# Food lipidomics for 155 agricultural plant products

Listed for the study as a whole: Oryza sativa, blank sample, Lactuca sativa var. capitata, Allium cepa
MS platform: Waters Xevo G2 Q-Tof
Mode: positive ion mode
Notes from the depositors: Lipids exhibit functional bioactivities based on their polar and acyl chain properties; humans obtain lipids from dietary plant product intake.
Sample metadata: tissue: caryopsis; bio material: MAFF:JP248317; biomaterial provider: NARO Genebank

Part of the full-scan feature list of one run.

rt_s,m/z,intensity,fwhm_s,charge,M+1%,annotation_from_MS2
181,310.311,5.3e3,3,-,-,
181,228.199,2.1e3,3,-,-,
183,359.315,2.4e3,3,-,-,
183,381.297,3.3e3,3,-,-,
186,425.303,4.1e3,5,1,39,
188,336.325,3.8e3,3,-,-,
191,325.309,3.2e3,4,-,-,
191,342.337,2.6e3,5,-,-,
192,279.160,8.8e3,11,-,-,
192,415.356,8.4e3,3,1,31,
192,449.336,3.4e3,10,-,-,
192,441.334,2.8e3,5,-,-,
193,391.284,1.4e5,8,1,29,
193,149.025,1.2e4,9,1,9,
193,413.265,8.6e3,10,1,37,
193,798.584,6.0e3,5,-,-,
193,423.327,5.4e3,5,-,-,
193,429.240,3.1e3,8,-,-,
193,167.035,2.9e3,10,-,-,
193,261.150,2.4e3,8,-,-,
194,449.340,3.4e3,5,-,-,
194,436.343,2.4e3,10,-,-,
195,427.358,1.3e4,4,1,25,
195,371.315,1.0e4,7,1,29,
196,592.453,2.7e3,4,1,35,
196,597.412,2.3e3,4,-,-,
198,601.426,1.1e4,3,-,-,
198,407.366,9.1e3,4,1,34,
200,617.441,5.5e3,5,1,50,
201,429.373,1.9e4,4,1,33,
201,580.458,6.3e3,4,-,-,
201,585.412,5.2e3,3,1,31,
202,800.576,5.2e3,8,-,-,
202,774.565,2.5e3,10,1,49,
203,395.365,3.4e3,4,1,33,
203,657.434,2.8e3,6,1,42,
203,816.574,2.5e3,8,1,60,
203,635.452,5.0e3,5,1,27,
203,312.325,3.1e3,2,-,-,
204,592.459,6.7e3,2,1,40,
206,338.342,2.5e5,5,1,25,
206,676.679,3.2e4,5,-,-,
206,360.324,8.1e3,5,-,-,
206,794.558,5.9e3,7,-,-,
206,369.380,2.8e3,5,-,-,
207,170.129,2.4e3,73,-,-,
209,594.471,3.0e4,5,-,-,
209,599.428,1.0e4,10,-,-,
209,228.197,2.4e3,120,-,-,
212,423.359,8.1e3,7,-,-,
214,419.315,3.8e4,11,1,29,
214,410.316,2.2e4,5,1,28,
214,409.310,6.6e3,5,-,-,
215,425.374,3.1e3,8,-,-,
215,441.297,2.3e3,13,-,-,
216,416.370,2.3e3,11,-,-,
217,399.346,8.4e3,12,-,-,
217,959.571,2.3e3,4,-,-,
220,445.368,3.5e3,7,1,22,
220,400.347,2.7e3,13,-,-,
220,433.332,2.7e3,10,-,-,
221,608.467,2.8e3,5,-,-,
221,423.360,2.5e3,5,-,-,
222,663.481,3.1e3,4,-,-,
222,397.347,2.6e3,5,-,-,
224,566.417,3.3e3,4,-,-,
225,424.332,9.6e3,4,1,32,
225,423.325,5.9e3,4,-,-,
225,439.393,2.6e3,4,-,-,
226,716.517,3.3e3,4,-,-,
227,704.521,2.6e3,6,-,-,
227,420.323,2.4e3,7,-,-,
227,633.445,4.7e3,4,-,-,
228,340.357,1.1e4,5,-,-,
228,961.585,3.3e3,4,-,-,
229,366.370,4.3e3,6,-,-,
229,615.494,3.5e3,3,1,53,
230,852.557,4.0e4,5,1,47,PI 34:2; C43H79O13P [M+NH4]+
230,780.551,1.8e4,7,1,44,PC 36:5; C44H78NO8P [M+H]+
230,650.531,4.5e3,6,1,36,
230,575.501,4.1e3,5,-,-,
230,622.486,3.8e3,7,-,-,
230,858.516,2.9e3,5,1,30,
233,730.536,3.6e4,7,-,-,PC 32:2; C40H76NO8P [M+H]+
233,792.554,5.0e3,5,-,-,
235,427.378,3.4e4,7,1,21,
235,444.402,1.4e4,7,1,20,
235,878.571,1.2e4,6,1,51,PI 36:3; C45H81O13P [M+NH4]+
235,397.345,2.2e3,9,-,-,
236,764.542,7.4e3,5,1,35,
236,447.346,3.5e3,8,-,-,
236,485.428,3.4e3,6,-,-,
238,591.498,3.6e3,8,1,40,
238,718.533,2.1e3,4,1,53,
239,626.531,2.6e3,6,1,42,
239,631.488,2.1e3,6,-,-,
239,723.512,2.2e3,7,1,49,
240,756.551,1.5e4,7,1,35,PC 34:3; C42H78NO8P [M+H]+
240,958.645,1.0e4,4,1,52,
240,963.594,7.4e3,4,1,53,
241,707.541,4.6e3,6,-,-,
241,617.512,3.2e3,3,-,-,
241,786.565,2.3e3,9,-,-,
243,782.567,3.9e5,6,1,50,
243,854.572,2.4e4,6,-,-,PI 34:1; C43H81O13P [M+NH4]+
243,837.545,7.7e3,5,-,-,
243,856.576,4.1e3,5,-,-,
243,577.514,3.3e3,7,1,58,
243,652.551,3.1e3,9,1,44,
243,859.532,2.8e3,7,-,-,
244,804.550,5.3e3,7,1,46,
244,636.496,2.6e3,9,1,43,
244,840.624,2.2e3,5,-,-,
246,732.552,8.5e4,7,1,48,
248,740.522,5.0e4,7,1,43,PE 36:4; C41H74NO8P [M+H]+
248,880.588,9.2e3,7,-,-,
248,650.535,7.4e3,8,1,39,
248,704.520,5.6e3,7,1,39,
248,411.361,2.6e3,7,-,-,
249,766.558,9.5e3,4,-,-,
249,633.451,5.2e3,4,-,-,
249,786.574,4.6e3,11,-,-,
250,934.647,8.7e3,5,-,-,
250,730.536,7.8e3,6,1,29,
250,935.638,4.5e3,6,-,-,
252,690.505,5.9e3,4,1,34,
252,939.599,4.8e3,4,-,-,
253,816.626,4.3e3,10,-,-,
253,580.528,2.2e3,4,-,-,
254,758.569,4.9e5,6,1,47,C42H80NO8P [M+H]+
254,399.360,1.2e4,4,1,26,
254,781.557,5.5e3,5,-,-,
255,796.525,3.0e3,10,-,-,
255,960.664,5.8e3,3,1,49,
255,742.579,5.8e3,6,-,-,
257,411.361,8.2e3,5,-,-,
257,822.551,3.3e3,7,-,-,
257,783.581,2.9e3,7,-,-,
258,784.584,9.7e5,7,1,48,
258,716.521,7.6e4,7,1,44,PE 34:2; C39H74NO8P [M+H]+
258,806.567,1.4e4,7,1,35,
258,842.638,9.6e3,7,1,49,
258,738.502,2.5e3,7,-,-,
260,796.592,1.1e4,8,-,-,
260,626.535,6.1e3,7,1,31,
262,706.535,7.9e3,7,-,-,
262,652.550,6.3e3,10,1,41,
262,770.564,2.3e3,7,-,-,
263,742.537,6.7e4,7,1,44,PE 36:3; C41H76NO8P [M+H]+
265,734.567,3.1e4,9,1,42,
265,413.378,2.2e4,5,-,-,
267,772.593,1.2e4,6,1,29,
267,732.554,1.1e4,6,1,20,
267,773.589,7.2e3,11,-,-,
267,733.552,4.4e3,11,-,-,
267,777.547,2.2e3,5,-,-,
269,409.379,2.8e3,9,-,-,
270,760.584,1.0e6,7,1,45,C42H82NO8P [M+H]+
270,782.564,1.8e4,6,1,48,
270,818.638,8.2e3,7,1,51,
273,787.506,3.6e3,11,-,-,
274,786.599,8.6e5,6,1,49,PC 36:2; C44H84NO8P [M+H]+
274,808.582,1.2e4,8,1,42,
274,844.653,7.4e3,8,-,-,
274,720.542,5.9e3,5,-,-,
274,824.554,3.3e3,8,-,-,
276,718.537,4.6e4,8,-,-,PE 34:1; C39H76NO8P [M+H]+
276,654.563,2.5e3,7,-,-,
278,798.606,3.3e3,8,-,-,
278,149.026,2.1e3,12,-,-,
279,748.593,3.3e3,11,-,-,
279,766.538,3.1e3,9,-,-,
281,770.613,4.2e4,6,1,47,C44H83NO9 [M+H]+
281,744.552,3.7e4,6,1,43,
281,792.596,8.7e3,8,1,40,
281,812.612,6.2e3,6,1,65,
282,632.524,3.5e4,6,1,43,DG 36:5; C39H66O5 [M+NH4]+
282,774.605,4.0e3,11,1,40,
286,582.509,2.0e4,6,1,28,
286,227.128,2.7e3,33,-,-,
287,587.464,4.9e3,6,-,-,
290,537.535,5.5e4,5,1,45,
290,772.632,2.4e3,6,1,43,
290,596.595,2.2e3,4,-,-,
291,762.599,3.6e3,5,-,-,
291,784.587,2.4e3,16,-,-,
295,409.382,6.1e4,6,1,36,
295,191.179,3.0e3,6,-,-,
295,203.181,2.2e3,6,-,-,
297,788.617,5.7e4,8,1,52,PC 36:1; C44H86NO8P [M+H]+
297,608.525,1.3e4,8,1,46,
298,817.654,4.1e3,6,-,-,
299,634.541,3.7e5,7,1,44,
299,639.497,2.7e4,7,1,39,
299,655.471,1.2e4,7,1,45,
299,675.567,1.0e4,7,-,-,
299,814.632,7.8e3,9,1,49,
299,617.514,7.2e3,7,1,35,
299,662.572,4.6e3,7,-,-,
301,648.558,5.2e3,9,-,-,
304,383.366,2.6e4,8,1,32,
304,599.502,2.9e3,6,-,-,
305,584.526,1.6e4,7,1,37,
305,1193.873,7.4e3,5,-,-,
307,423.398,4.5e4,6,1,32,
307,799.640,2.3e3,5,-,-,
309,409.382,2.6e4,9,1,29,
309,798.648,4.5e3,5,-,-,
310,419.316,3.6e3,47,1,31,
314,610.540,3.3e5,7,1,41,DG 34:2; C37H68O5 [M+NH4]+
314,615.496,2.7e4,6,1,35,
314,680.480,1.9e4,7,1,47,
314,663.454,1.7e4,6,-,-,
314,579.442,6.3e3,6,1,32,
314,624.556,6.2e3,9,1,26,
314,313.276,4.6e3,6,-,-,
314,652.575,4.6e3,9,-,-,
314,721.507,4.0e3,6,-,-,
314,195.067,2.9e3,9,-,-,
314,726.629,2.3e3,5,-,-,
316,631.474,1.1e4,11,-,-,
316,397.383,9.9e3,7,1,35,
316,651.562,5.3e3,9,-,-,
316,593.513,4.1e3,9,-,-,
319,636.555,5.5e5,8,1,43,DG 36:3; C39H70O5 [M+NH4]+
319,565.565,4.7e4,7,1,42,
319,619.529,8.2e3,6,1,39,
319,575.505,7.8e3,9,1,38,
319,650.572,5.4e3,9,-,-,
319,623.617,3.2e3,7,-,-,
321,641.511,2.3e4,10,1,40,C39H70NaO5+
321,423.398,1.3e4,10,1,26,
321,657.485,1.3e4,9,1,47,
321,678.589,6.7e3,6,1,28,
321,664.586,4.6e3,8,1,40,
323,149.931,2.1e3,42,-,-,
324,601.519,9.9e3,6,-,-,
324,676.548,3.9e3,6,-,-,
325,593.457,3.7e3,6,-,-,
326,816.649,4.8e3,9,-,-,
327,844.687,1.4e4,5,1,43,C48H93NO10 [M+H]+
327,866.668,4.5e3,6,1,55,
330,586.540,1.3e4,8,1,36,DG 32:0; C35H68O5 [M+NH4]+
330,591.496,3.5e3,5,1,44,
330,788.638,3.4e3,5,1,56,
330,149.023,2.4e3,17,-,-,
333,551.500,3.2e3,5,1,51,
334,617.511,2.0e4,7,1,41,
334,656.615,4.4e3,5,-,-,
335,612.555,2.5e5,5,1,43,DG 34:1; C37H70O5 [M+NH4]+
335,633.485,9.0e3,6,1,40,
335,595.529,8.1e3,7,1,39,
335,653.583,6.5e3,10,1,67,
335,626.571,5.1e3,6,1,43,
335,654.596,4.4e3,8,1,26,
335,313.272,3.6e3,5,-,-,
337,682.599,2.2e3,6,-,-,
338,700.644,6.8e3,5,1,42,
338,826.677,4.6e3,8,1,53,
338,928.758,4.3e3,8,1,45,
340,577.518,9.4e3,7,1,35,
340,652.586,6.0e3,10,1,43,
340,708.613,2.6e3,8,-,-,
341,638.570,4.1e5,7,1,45,DG 36:2; C39H72O5 [M+NH4]+
341,643.526,1.9e4,10,1,46,C39H72NaO5+
341,679.594,1.1e4,7,1,65,C41H79N2O5+
341,659.500,8.9e3,9,1,44,
341,621.544,8.3e3,6,1,48,
341,339.288,7.1e3,9,1,27,
341,666.601,4.7e3,9,1,47,
341,754.653,2.3e3,9,-,-,
345,603.536,8.5e3,7,1,38,
345,678.562,5.3e3,4,-,-,
346,764.637,3.4e3,7,1,55,
348,664.587,8.0e3,5,1,49,
348,640.625,4.4e3,3,1,32,
349,593.598,9.7e3,5,1,46,
350,670.636,5.4e3,5,1,34,
350,790.656,6.4e3,7,1,54,
351,279.160,2.6e3,46,-,-,
352,904.760,2.8e3,6,1,74,
353,682.633,5.6e3,5,1,41,
353,714.661,4.0e3,5,1,44,
354,929.769,3.3e3,1,-,-,
354,228.199,2.4e3,2,-,-,
354,930.769,3.9e3,8,1,38,
355,392.287,2.9e3,65,-,-,
355,928.758,5.4e3,6,1,61,
355,805.675,5.3e3,4,1,32,
355,809.625,4.4e3,5,1,58,
356,804.669,9.7e3,5,-,-,
356,872.723,2.3e3,2,-,-,
357,147.931,2.4e3,28,-,-,
358,170.129,2.7e3,136,-,-,
358,279.159,2.7e3,6,-,-,
359,228.196,2.2e3,57,-,-,
359,614.569,3.3e3,8,1,38,
360,842.687,3.8e3,4,1,56,
361,654.564,2.6e3,3,-,-,
361,279.162,2.3e3,4,-,-,
362,854.684,3.3e3,6,-,-,
364,684.649,2.5e4,6,1,53,
364,706.629,3.8e3,6,1,66,
364,646.548,2.4e3,7,-,-,
364,835.635,2.1e3,5,1,71,
365,640.587,4.4e4,5,1,42,DG 36:1; C39H74O5 [M+NH4]+
365,517.296,1.5e4,6,1,35,
365,830.686,7.8e3,5,1,61,
365,646.543,2.2e3,6,-,-,
365,147.930,2.1e3,7,-,-,
366,766.657,4.6e3,7,1,55,
366,680.580,4.5e3,4,-,-,
366,681.592,2.9e3,5,-,-,
368,928.757,3.6e3,8,1,48,
369,904.757,6.3e3,9,1,59,
370,856.702,1.5e4,6,1,67,
370,792.668,5.6e3,7,1,57,
370,861.655,4.8e3,5,1,51,
373,279.159,2.3e3,37,-,-,
374,818.687,2.2e4,5,1,57,
374,823.641,6.0e3,6,1,57,
374,930.775,5.9e3,8,1,62,
375,830.685,1.2e4,6,1,58,
375,666.603,1.0e4,7,1,54,
377,835.639,4.0e3,5,1,53,
379,668.652,2.9e4,6,1,49,
380,690.636,4.0e3,6,1,41,
380,698.663,8.3e3,6,1,52,
380,844.702,2.5e3,7,-,-,
383,910.744,4.3e3,7,1,63,
383,904.755,4.0e3,8,1,70,
383,880.760,2.6e3,6,1,38,
384,832.698,8.4e4,5,1,55,
385,837.656,1.3e4,7,1,48,
385,853.628,2.7e3,8,1,56,
387,861.736,2.5e3,8,-,-,
388,860.731,6.0e3,7,1,44,
388,912.757,3.6e3,8,-,-,
389,906.770,5.3e3,8,1,67,
390,858.714,1.2e4,6,1,59,C53H96NO7+
390,863.671,4.9e3,7,1,57,
392,932.788,3.9e3,9,-,-,
392,929.754,2.2e3,3,-,-,
393,834.717,2.2e3,4,-,-,
393,933.794,2.2e3,7,-,-,
393,928.755,2.5e3,9,-,-,
395,682.660,3.5e3,3,-,-,
395,712.679,6.5e3,4,1,50,
395,682.667,3.9e3,6,-,-,
395,668.615,7.3e3,4,1,44,
396,668.619,7.0e3,5,1,46,
396,1025.807,2.1e3,2,1,62,
397,878.724,2.4e3,3,-,-,
398,912.760,3.8e4,7,1,63,C57H102NO7+
398,917.715,4.8e3,7,1,57,
398,886.746,3.8e3,12,1,70,
398,1024.798,3.4e3,5,1,72,
398,953.790,2.9e3,7,-,-,
398,933.691,2.3e3,7,1,65,
398,954.777,2.3e3,5,1,27,
399,877.725,2.4e3,7,1,62,
400,654.615,5.7e3,5,1,53,
404,419.314,4.8e3,124,-,-,
406,862.743,2.9e3,10,-,-,
406,147.932,2.1e3,25,-,-,
406,694.629,3.9e3,6,1,52,
407,392.287,2.8e3,31,-,-,
407,279.158,2.3e3,17,-,-,
407,228.197,2.3e3,62,-,-,
408,904.757,3.2e3,6,1,63,
409,696.683,1.5e4,5,1,56,
409,718.671,3.3e3,3,-,-,
412,860.730,5.2e3,7,1,70,
412,853.726,3.9e3,8,1,61,
412,929.789,3.4e3,10,-,-,
413,888.762,5.4e4,8,1,64,
413,910.743,1.4e4,8,1,67,C55H101NNaO7+
413,893.716,6.4e3,8,1,64,
413,930.781,5.4e3,9,1,50,
413,909.693,2.7e3,6,-,-,
416,879.734,4.2e3,6,1,53,
416,935.713,2.4e3,8,-,-,
417,914.777,5.2e4,7,1,62,C57H104NO7+
417,919.733,7.5e3,6,1,60,
417,955.804,3.1e3,7,-,-,
422,887.751,3.3e3,4,-,-,
423,279.162,2.1e3,14,-,-,
426,864.764,1.4e4,7,1,61,
426,906.767,3.5e3,9,-,-,
426,918.797,3.2e3,7,-,-,
426,869.716,2.4e3,8,1,69,
427,812.660,4.4e3,8,-,-,
427,906.786,2.4e3,5,-,-,
428,886.747,1.3e4,9,1,62,
429,932.795,3.3e3,11,1,33,
430,953.789,6.6e3,7,1,54,
430,895.735,6.3e3,6,1,56,
430,855.746,3.0e3,7,-,-,
430,121.123,2.3e3,15,-,-,
432,912.764,6.5e4,7,1,63,
